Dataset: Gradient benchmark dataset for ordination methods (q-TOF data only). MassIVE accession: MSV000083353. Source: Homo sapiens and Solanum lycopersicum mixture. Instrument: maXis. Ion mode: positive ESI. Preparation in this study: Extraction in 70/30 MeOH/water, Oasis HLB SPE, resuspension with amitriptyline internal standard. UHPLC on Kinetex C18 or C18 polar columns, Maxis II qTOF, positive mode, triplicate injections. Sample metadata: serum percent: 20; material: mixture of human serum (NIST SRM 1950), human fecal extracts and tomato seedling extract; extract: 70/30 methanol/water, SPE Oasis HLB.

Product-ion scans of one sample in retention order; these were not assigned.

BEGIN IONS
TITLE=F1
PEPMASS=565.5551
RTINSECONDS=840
565.559 37
562.413 38
545.533 33
337.139 39
328.341 67
327.331 117
312.323 69
311.314 209
310.308 958
309.329 202
300.310 54
299.309 121
284.289 76
283.281 240
282.279 999
282.227 62
281.291 160
264.969 37
155.055 34
149.138 39
131.072 39
END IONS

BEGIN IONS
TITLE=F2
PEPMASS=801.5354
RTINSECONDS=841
522.308 282
521.303 999
520.270 194
519.286 259
435.267 232
425.211 194
146.980 192
101.060 194
END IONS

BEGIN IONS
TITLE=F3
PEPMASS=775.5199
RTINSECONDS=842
521.310 45
520.293 268
519.293 746
499.315 34
498.314 173
497.309 999
475.329 44
337.277 59
336.272 44
335.252 67
313.273 141
243.081 46
239.237 69
203.054 45
195.100 36
185.042 41
159.067 34
137.129 37
END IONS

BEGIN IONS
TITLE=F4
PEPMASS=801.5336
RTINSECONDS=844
621.480 37
523.324 59
522.306 242
521.309 999
521.190 37
499.326 71
437.204 35
338.270 46
337.276 139
263.224 45
243.082 41
203.052 37
185.040 37
184.072 43
146.980 62
123.121 61
81.071 49
END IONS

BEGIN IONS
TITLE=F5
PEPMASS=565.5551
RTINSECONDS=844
565.563 41
327.337 168
312.318 34
311.313 205
310.309 999
309.327 147
309.290 31
300.311 39
299.306 186
284.285 47
283.281 177
282.279 923
281.295 144
END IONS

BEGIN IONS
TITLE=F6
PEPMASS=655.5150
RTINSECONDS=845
655.525 114
637.515 76
413.295 237
396.297 115
395.294 340
330.268 57
326.270 181
312.257 84
309.256 101
308.258 586
298.272 104
281.267 140
280.264 754
254.239 59
251.237 479
233.227 376
225.204 57
224.195 65
177.161 64
163.070 183
151.081 59
145.060 999
143.044 57
135.119 90
116.032 87
111.114 82
109.097 88
106.047 135
END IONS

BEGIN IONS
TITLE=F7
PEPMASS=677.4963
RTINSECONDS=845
662.450 106
661.442 161
660.499 111
659.489 310
623.373 106
605.374 351
592.468 110
591.479 351
590.478 999
572.471 150
567.314 128
551.330 148
550.316 263
550.270 117
549.313 385
544.452 95
511.262 245
495.258 143
493.255 282
439.207 199
437.182 87
436.287 175
435.282 793
378.272 96
348.258 126
239.085 95
131.082 96
128.029 297
END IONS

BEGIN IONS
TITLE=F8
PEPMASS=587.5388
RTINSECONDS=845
587.547 999
559.023 44
558.019 339
557.929 29
476.000 49
455.989 33
335.268 61
313.269 126
261.221 58
243.206 28
195.094 35
193.092 35
123.110 26
109.096 44
109.065 32
END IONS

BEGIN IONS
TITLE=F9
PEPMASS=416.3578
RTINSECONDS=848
416.362 161
206.128 33
205.124 39
192.109 66
191.108 264
177.092 112
164.080 58
152.081 133
151.074 999
150.068 278
119.084 139
END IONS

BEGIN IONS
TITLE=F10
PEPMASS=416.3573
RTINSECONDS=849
191.106 245
177.089 86
152.080 118
151.074 999
150.066 230
END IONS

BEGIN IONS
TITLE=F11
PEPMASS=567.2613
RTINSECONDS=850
438.344 100
328.339 38
327.337 146
311.312 202
310.310 897
309.327 169
300.310 69
299.307 137
283.284 156
282.278 999
281.297 196
236.236 76
224.238 32
END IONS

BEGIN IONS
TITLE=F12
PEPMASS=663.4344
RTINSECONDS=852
661.474 42
608.389 92
608.327 33
607.390 216
553.328 35
552.330 190
551.327 437
497.267 54
496.267 282
495.264 999
440.203 124
439.205 366
384.143 31
383.142 163
END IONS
